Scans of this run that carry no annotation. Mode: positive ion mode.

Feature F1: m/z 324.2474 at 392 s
+++ (>40%): m/z 137.061; 150.975; 163.113; 198.972; 224.119; 251.274; 277.219; 283.259; 284.056; 307.215; 320.655
++ (10-40%): m/z 166.096; 185.095; 237.210; 253.129; 253.215; 305.208; 319.186

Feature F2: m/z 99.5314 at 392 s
+++ (>40%): m/z 79.020; 88.024; 97.028
+ (<10%): m/z 88.897

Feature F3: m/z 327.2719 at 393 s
+++ (>40%): m/z 327.271
++ (10-40%): m/z 95.015; 201.123; 227.062
+ (<10%): m/z 95.088; 159.120; 179.122; 183.103; 191.179; 195.187; 227.190; 247.247; 249.256; 252.147; 269.101; 301.183; 310.314; 325.242

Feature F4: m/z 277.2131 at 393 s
+++ (>40%): m/z 277.213
++ (10-40%): m/z 222.113
+ (<10%): m/z 95.011; 149.022; 190.994; 194.910; 207.208; 218.939; 230.934; 231.092; 235.114; 235.869; 262.083; 266.949; 275.304

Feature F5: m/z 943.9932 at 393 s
+++ (>40%): m/z 943.990
++ (10-40%): m/z 368.872; 429.223; 445.330; 507.825; 568.980; 606.270; 620.171; 688.994; 733.079; 756.164; 832.606; 867.992
+ (<10%): m/z 139.146; 305.251; 611.625; 791.714; 913.969

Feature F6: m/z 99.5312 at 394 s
+++ (>40%): m/z 79.025; 88.021; 97.024

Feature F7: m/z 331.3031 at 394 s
+++ (>40%): m/z 331.302
++ (10-40%): m/z 313.290
+ (<10%): m/z 99.058; 100.064; 111.113; 113.056; 131.089; 141.109; 147.095; 150.138; 212.148; 229.112; 253.288; 289.861; 309.104; 314.288; 315.291; 329.195

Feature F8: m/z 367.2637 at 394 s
+++ (>40%): m/z 367.264
+ (<10%): m/z 173.151; 197.014; 217.219; 308.994; 309.217; 314.061; 327.076; 330.968; 345.169; 349.368; 351.221; 357.265; 359.277; 359.780; 364.816; 364.972; 365.213

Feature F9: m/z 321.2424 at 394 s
+++ (>40%): m/z 170.207; 213.227; 263.198; 279.167; 319.220
++ (10-40%): m/z 95.081; 179.106; 221.148; 239.230; 280.152; 303.041; 311.711

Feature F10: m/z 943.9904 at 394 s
+++ (>40%): m/z 943.994
++ (10-40%): m/z 390.808; 428.253; 587.467; 614.184; 624.626; 717.655; 933.023
+ (<10%): m/z 253.048; 403.189; 583.023; 583.468; 601.793; 704.962; 727.690; 729.671; 782.990; 831.076

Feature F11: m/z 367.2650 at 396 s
+++ (>40%): m/z 367.262
+ (<10%): m/z 160.102; 175.132; 215.126; 227.112; 300.886; 305.237; 319.078; 325.195; 338.235; 347.147; 348.206; 349.319; 358.280; 359.171; 365.139; 365.252; 365.329

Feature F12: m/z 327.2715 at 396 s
+++ (>40%): m/z 327.273
++ (10-40%): m/z 123.116
+ (<10%): m/z 95.016; 113.026; 147.085; 151.149; 161.090; 186.222; 191.184; 221.147; 231.182; 249.257; 257.199; 294.247; 307.254; 309.233; 310.260; 310.315

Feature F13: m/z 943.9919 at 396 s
+++ (>40%): m/z 943.989
++ (10-40%): m/z 413.799
+ (<10%): m/z 175.123; 212.922; 299.181; 369.240; 598.241; 616.329; 623.590; 638.503; 640.062; 644.011; 705.731; 713.882; 795.373; 876.199; 906.594; 924.019

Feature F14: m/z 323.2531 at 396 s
+++ (>40%): m/z 321.241; 323.256
++ (10-40%): m/z 94.038; 121.016; 184.936; 187.114; 249.181; 283.123; 306.910; 307.206; 309.219; 319.911

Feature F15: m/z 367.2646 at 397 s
+++ (>40%): m/z 367.262
+ (<10%): m/z 161.109; 190.991; 247.029; 250.201; 293.139; 300.920; 304.333; 307.199; 335.088; 342.065; 345.272; 345.769; 357.280; 359.293; 365.007; 365.124; 365.210

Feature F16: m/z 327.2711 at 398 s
+++ (>40%): m/z 327.274
+ (<10%): m/z 81.071; 111.062; 117.039; 143.086; 161.096; 183.142; 188.120; 203.057; 221.141; 293.247; 309.268; 310.327; 311.201; 312.263; 318.254; 320.062; 325.268

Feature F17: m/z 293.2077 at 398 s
+++ (>40%): m/z 293.208
++ (10-40%): m/z 163.036; 200.093; 221.123; 223.215; 283.230; 284.955; 291.228
+ (<10%): m/z 235.114; 247.963; 248.940

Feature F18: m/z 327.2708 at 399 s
+++ (>40%): m/z 327.271
+ (<10%): m/z 89.069; 97.101; 115.060; 131.052; 137.055; 152.040; 169.108; 213.148; 215.057; 221.150; 241.219; 288.182; 305.715; 310.267; 311.294; 325.182; 325.228

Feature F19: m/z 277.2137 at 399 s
+++ (>40%): m/z 277.212
++ (10-40%): m/z 127.126; 139.151; 259.122
+ (<10%): m/z 97.031; 149.023; 268.943

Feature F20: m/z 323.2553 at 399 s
+++ (>40%): m/z 323.254
++ (10-40%): m/z 95.045; 151.073; 153.126; 206.114; 212.153; 261.178; 291.231; 305.252; 307.212; 321.238
+ (<10%): m/z 239.107; 295.108; 302.249; 304.910; 308.216

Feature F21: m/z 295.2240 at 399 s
+++ (>40%): m/z 293.207; 295.225
++ (10-40%): m/z 203.136; 203.174; 225.214; 239.197; 249.183; 279.188; 279.208; 293.231
+ (<10%): m/z 255.123; 261.212; 275.193; 277.209

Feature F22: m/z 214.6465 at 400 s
+++ (>40%): m/z 133.105
++ (10-40%): m/z 115.093; 164.093; 167.108; 170.112; 175.933; 176.118; 177.130; 178.137; 181.097
+ (<10%): m/z 137.089; 193.044

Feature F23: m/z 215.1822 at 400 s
+++ (>40%): m/z 133.103; 215.183
++ (10-40%): m/z 115.093; 133.138; 151.118; 171.079
+ (<10%): m/z 116.098; 116.967; 149.044; 179.112; 196.980; 197.170; 205.162; 212.145; 212.754

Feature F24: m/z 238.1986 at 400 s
+++ (>40%): m/z 215.183; 238.201
++ (10-40%): m/z 115.095; 115.113; 133.104; 151.116; 183.064; 216.184; 233.185
+ (<10%): m/z 134.098; 151.094; 152.120; 163.153; 183.137; 185.047; 199.176; 220.209

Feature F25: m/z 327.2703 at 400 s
+++ (>40%): m/z 327.270
++ (10-40%): m/z 95.016; 249.256; 304.943; 309.206
+ (<10%): m/z 95.072; 137.059; 185.132; 187.121; 193.993; 199.163; 234.195; 252.263; 269.975; 290.905; 304.904; 324.251; 325.265

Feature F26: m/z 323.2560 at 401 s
+++ (>40%): m/z 263.198; 323.255
++ (10-40%): m/z 137.125; 138.061; 179.107; 205.116; 212.954; 218.120; 228.188; 235.201; 263.240; 305.237; 307.207; 321.202; 321.241; 321.711
+ (<10%): m/z 239.150; 317.715

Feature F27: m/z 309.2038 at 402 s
+++ (>40%): m/z 309.202
++ (10-40%): m/z 172.013; 307.213; 307.263
+ (<10%): m/z 101.057; 137.005; 171.013; 174.184; 221.102; 221.152; 223.118; 224.119; 239.094; 245.116; 247.201; 249.186; 251.153; 279.213

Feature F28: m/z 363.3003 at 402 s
+++ (>40%): m/z 363.297
++ (10-40%): m/z 111.119; 125.131; 145.023; 188.972; 195.127; 212.148; 214.052; 237.140; 239.174; 249.257; 267.179; 305.102; 327.261; 329.285; 343.278; 347.120; 361.207

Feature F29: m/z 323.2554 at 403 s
+++ (>40%): m/z 321.244; 323.258
++ (10-40%): m/z 99.079; 151.073; 180.104; 197.148; 197.192; 221.184; 222.153; 235.173; 264.187; 290.211; 307.205; 307.278; 313.274
+ (<10%): m/z 192.925; 249.178; 309.212

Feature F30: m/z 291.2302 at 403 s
+++ (>40%): m/z 291.230
++ (10-40%): m/z 249.183; 281.112
+ (<10%): m/z 217.058; 230.895; 243.087; 275.192; 275.259; 289.232

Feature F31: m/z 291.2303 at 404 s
+++ (>40%): m/z 291.229
+ (<10%): m/z 85.101; 163.022; 165.136; 213.065; 217.127; 221.035; 224.927; 268.166; 272.248; 274.970; 275.198; 289.219

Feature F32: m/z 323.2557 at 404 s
+++ (>40%): m/z 323.255
++ (10-40%): m/z 109.101; 137.062; 221.190; 223.114; 231.162; 249.221; 264.195; 284.183; 307.209; 321.141; 321.236
+ (<10%): m/z 149.093; 151.072; 233.162; 235.210; 263.228; 281.253

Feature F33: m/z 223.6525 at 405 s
+++ (>40%): m/z 203.134; 221.151
++ (10-40%): m/z 97.100; 113.136; 116.966; 169.073; 178.985; 184.005; 185.138; 200.092; 205.097; 212.148; 222.150
+ (<10%): m/z 180.141

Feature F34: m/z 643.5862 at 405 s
+++ (>40%): m/z 171.012; 643.588
++ (10-40%): m/z 156.000; 277.207; 285.245; 310.892; 315.216; 323.259; 334.880; 387.274; 391.310; 392.320; 430.256; 438.355; 468.830; 480.417; 494.760; 603.149

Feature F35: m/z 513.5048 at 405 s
+++ (>40%): m/z 117.097; 203.142; 221.100; 221.152; 263.915; 301.186; 314.140; 331.309; 350.420; 359.281; 368.281; 454.137; 486.009; 494.399
++ (10-40%): m/z 95.008; 99.112; 376.877; 383.229

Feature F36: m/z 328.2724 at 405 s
+++ (>40%): m/z 95.017; 113.022; 117.048; 302.049; 302.081; 310.312; 313.220; 321.196; 326.380; 328.272
++ (10-40%): m/z 173.099; 183.102; 193.138; 263.154; 286.304; 310.260; 313.291; 326.021

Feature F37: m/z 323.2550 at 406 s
+++ (>40%): m/z 321.242; 323.255
++ (10-40%): m/z 137.056; 151.073; 193.120; 221.153; 225.251; 300.088; 304.220; 305.237; 307.213; 308.215
+ (<10%): m/z 115.110; 246.868; 321.188

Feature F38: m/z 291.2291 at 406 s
+++ (>40%): m/z 291.233
+ (<10%): m/z 98.067; 107.073; 177.158; 232.068; 275.158; 289.246

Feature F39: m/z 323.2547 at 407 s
+++ (>40%): m/z 321.238; 323.259
++ (10-40%): m/z 109.022; 140.079; 165.095; 179.103; 193.120; 206.163; 207.133; 221.188; 223.123; 249.174; 250.168; 281.244; 285.138; 307.215; 313.174; 321.207

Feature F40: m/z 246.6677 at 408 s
+++ (>40%): m/z 194.134; 212.143; 221.153
++ (10-40%): m/z 99.988; 124.087; 142.084; 160.977; 185.125; 187.048; 187.102; 198.132; 203.139; 203.818; 204.138; 205.019; 224.253; 225.163; 234.086

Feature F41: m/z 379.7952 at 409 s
+++ (>40%): m/z 359.284; 368.283
++ (10-40%): m/z 103.062; 177.977; 202.124; 283.278; 300.884; 314.882; 335.191; 337.238; 337.407; 339.211; 340.212; 359.776; 360.294; 361.331; 366.778; 369.788

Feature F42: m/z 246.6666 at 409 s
+++ (>40%): m/z 212.143; 221.147
++ (10-40%): m/z 115.964; 176.123; 185.016; 185.127; 194.134; 195.133; 197.058; 203.137; 215.126; 228.043; 231.050; 233.149
+ (<10%): m/z 158.093; 223.924

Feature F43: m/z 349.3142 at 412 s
+++ (>40%): m/z 331.300
++ (10-40%): m/z 117.070; 121.067; 239.115; 332.315
+ (<10%): m/z 116.963; 131.081; 149.098; 167.184; 175.011; 274.127; 313.306; 314.285; 331.203; 331.369; 333.290; 347.259; 349.316

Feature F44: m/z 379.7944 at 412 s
+++ (>40%): m/z 169.024; 203.146; 224.242; 240.989; 244.978; 273.026; 318.990; 321.154; 333.069; 338.224; 350.786; 356.742; 367.772; 368.273; 368.294; 368.789
++ (10-40%): m/z 360.285; 362.231

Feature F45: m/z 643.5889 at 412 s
+++ (>40%): m/z 643.589
++ (10-40%): m/z 155.018; 171.011; 171.036; 311.239; 337.238; 391.306; 392.303; 407.289; 526.314
+ (<10%): m/z 226.946; 243.114; 329.193; 363.405; 378.803; 393.287; 416.797; 608.202

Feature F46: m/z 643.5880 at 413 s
+++ (>40%): m/z 643.586
++ (10-40%): m/z 121.017; 139.016; 154.005; 171.012; 199.106; 273.090; 301.136; 302.724; 318.231; 347.930; 360.782; 385.305; 391.307; 407.293; 493.857; 638.966
+ (<10%): m/z 277.857

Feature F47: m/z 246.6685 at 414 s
+++ (>40%): m/z 185.131; 212.140; 221.149
++ (10-40%): m/z 162.109; 176.124; 194.131; 203.141; 203.245; 211.082; 219.079; 221.049; 221.126; 221.740; 244.058
+ (<10%): m/z 229.897

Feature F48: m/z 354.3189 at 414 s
+++ (>40%): m/z 331.301; 354.319
++ (10-40%): m/z 313.294; 332.303; 349.317
+ (<10%): m/z 79.002; 79.025; 101.041; 113.026; 117.075; 131.088; 147.085; 163.111; 165.089; 166.094; 173.136; 314.302; 352.362

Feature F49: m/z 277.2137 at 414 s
+++ (>40%): m/z 277.213
++ (10-40%): m/z 274.924
+ (<10%): m/z 173.048; 179.953; 192.980; 234.099; 234.129; 259.099; 275.160; 275.271

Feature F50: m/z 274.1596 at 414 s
+++ (>40%): m/z 274.159
++ (10-40%): m/z 142.077; 181.085; 182.099; 197.123; 218.090
+ (<10%): m/z 216.087; 241.096

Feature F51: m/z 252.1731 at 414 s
+++ (>40%): m/z 252.177
++ (10-40%): m/z 160.111; 174.130; 205.061; 210.014; 211.915; 232.154; 238.150
+ (<10%): m/z 235.199

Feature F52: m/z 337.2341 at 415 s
+++ (>40%): m/z 125.023; 299.906
++ (10-40%): m/z 97.993; 109.028; 153.052; 155.137; 165.052; 174.946; 234.195; 270.920; 275.200; 279.209; 301.259; 313.045; 319.162; 319.233; 321.142; 335.232

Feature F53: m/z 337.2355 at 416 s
+++ (>40%): m/z 122.035; 125.023; 211.211; 277.212; 332.764
++ (10-40%): m/z 151.033; 179.077; 225.174; 247.134; 251.165; 259.235; 295.143; 297.221; 321.276; 331.219; 335.260

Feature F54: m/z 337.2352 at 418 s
+++ (>40%): m/z 125.023; 143.036; 319.124; 337.235
++ (10-40%): m/z 154.012; 172.956; 179.066; 208.172; 267.250; 283.066; 295.257; 310.869; 319.222; 321.241; 323.097; 334.111; 335.249; 335.307

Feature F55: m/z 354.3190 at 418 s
+++ (>40%): m/z 331.305; 354.316
++ (10-40%): m/z 95.014; 313.293; 332.309; 349.317
+ (<10%): m/z 81.084; 97.116; 100.119; 118.077; 121.067; 131.090; 147.081; 235.252; 314.289; 333.300; 335.266; 350.323

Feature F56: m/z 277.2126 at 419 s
+++ (>40%): m/z 277.214
++ (10-40%): m/z 95.083; 166.883; 189.043; 207.109; 230.137; 237.224; 247.174; 259.126; 274.090
+ (<10%): m/z 222.124

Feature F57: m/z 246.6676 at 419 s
+++ (>40%): m/z 203.137; 212.146; 229.214
++ (10-40%): m/z 89.059; 116.970; 169.065; 170.100; 171.114; 180.122; 194.137; 219.003; 221.147; 239.113
+ (<10%): m/z 213.924; 215.180; 229.837; 238.977; 245.148

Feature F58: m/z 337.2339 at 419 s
+++ (>40%): m/z 337.235
++ (10-40%): m/z 97.025; 125.020; 126.027; 193.127; 203.200; 285.186; 303.187
+ (<10%): m/z 247.109; 274.018; 295.232; 296.267; 297.230; 320.217; 335.218; 335.294

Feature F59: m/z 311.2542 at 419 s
+++ (>40%): m/z 293.214; 294.212; 309.243; 311.253
++ (10-40%): m/z 83.089; 142.094; 251.115; 286.180; 309.215; 309.325

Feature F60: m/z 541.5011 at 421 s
+++ (>40%): m/z 541.504
++ (10-40%): m/z 147.085; 196.987; 507.503
+ (<10%): m/z 233.076; 288.092; 290.157; 297.105; 332.304; 355.040; 415.222; 446.865; 487.114; 489.281; 519.425; 522.814; 525.477; 539.391

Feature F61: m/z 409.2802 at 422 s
+++ (>40%): m/z 156.998; 409.279
++ (10-40%): m/z 172.994; 173.156; 173.993; 189.021; 203.143; 232.127; 313.126; 364.097; 371.844; 387.253; 391.179; 391.892; 394.278; 407.088; 407.273
+ (<10%): m/z 171.022

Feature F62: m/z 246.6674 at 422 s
+++ (>40%): m/z 185.131; 212.145; 221.152
++ (10-40%): m/z 116.968; 121.101; 191.040; 194.131; 195.131; 197.075; 203.135; 206.141; 224.072; 231.152
+ (<10%): m/z 232.001

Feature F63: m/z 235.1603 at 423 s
+++ (>40%): m/z 194.246; 212.147; 217.049; 224.153
++ (10-40%): m/z 97.103; 203.140; 205.017; 213.144; 217.077; 221.151; 223.805
+ (<10%): m/z 212.924

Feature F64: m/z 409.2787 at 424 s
+++ (>40%): m/z 156.997; 172.993; 409.280
++ (10-40%): m/z 138.991; 201.076; 242.175; 265.070; 307.235; 360.172; 367.226; 367.260; 373.350; 375.285; 389.266; 391.350; 393.197; 407.279; 407.297

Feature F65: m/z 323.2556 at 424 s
+++ (>40%): m/z 323.254
++ (10-40%): m/z 83.009; 137.058; 151.074; 187.071; 221.217; 263.196; 277.202; 280.140; 282.314; 295.265; 305.265; 306.101; 307.252; 321.243
+ (<10%): m/z 165.090; 193.115

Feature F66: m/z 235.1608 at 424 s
+++ (>40%): m/z 212.131; 221.149
++ (10-40%): m/z 175.088; 176.120; 185.128; 194.146; 197.073; 210.083; 217.192; 219.100; 219.144
+ (<10%): m/z 132.969; 218.172; 218.785

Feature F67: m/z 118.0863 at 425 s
+++ (>40%): m/z 118.088
+ (<10%): m/z 118.153

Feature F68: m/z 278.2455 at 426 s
+++ (>40%): m/z 278.244
+ (<10%): m/z 91.056; 149.027; 259.215; 261.190

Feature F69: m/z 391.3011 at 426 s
+++ (>40%): m/z 359.287; 359.778; 368.287; 368.789
++ (10-40%): m/z 136.079; 176.123; 185.122; 194.134; 206.122; 212.142; 242.144; 353.288; 359.408; 368.904; 369.298; 371.295; 387.255; 389.251

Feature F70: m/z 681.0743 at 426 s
+++ (>40%): m/z 350.275; 350.783; 353.296; 359.284; 359.775; 368.284; 368.787; 515.420; 515.924; 516.421
++ (10-40%): m/z 160.046; 203.136; 215.128; 231.158; 337.113; 341.271; 369.061; 655.439

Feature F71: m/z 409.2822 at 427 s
+++ (>40%): m/z 172.990; 409.285
++ (10-40%): m/z 83.022; 113.122; 138.990; 156.999; 171.012; 173.994; 247.014; 277.257; 351.316; 387.256; 398.264
+ (<10%): m/z 154.981; 269.150; 271.145; 277.916; 291.229

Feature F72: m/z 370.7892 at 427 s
+++ (>40%): m/z 309.182; 368.285; 368.788; 369.277
++ (10-40%): m/z 85.101; 129.073; 164.103; 185.127; 194.136; 208.121; 221.150; 305.253; 310.192; 331.299; 336.304; 359.294; 359.909; 369.247

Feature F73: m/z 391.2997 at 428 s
+++ (>40%): m/z 359.281; 368.284; 368.792
++ (10-40%): m/z 117.997; 151.008; 168.100; 185.131; 224.133; 233.156; 287.078; 304.219; 341.250; 341.760; 343.145; 359.777; 359.895; 360.288; 369.290

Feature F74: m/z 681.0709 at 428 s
+++ (>40%): m/z 359.282; 359.780; 368.282; 368.791; 515.429
++ (10-40%): m/z 207.081; 215.130; 221.144; 233.141; 341.787; 350.275; 350.789; 351.785; 353.284; 359.397; 369.289; 387.253; 515.920

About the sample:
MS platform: maXis
Method: C18 reverse phase, ESI positive, maXis
Run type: blank
Data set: Shiseido skin samples
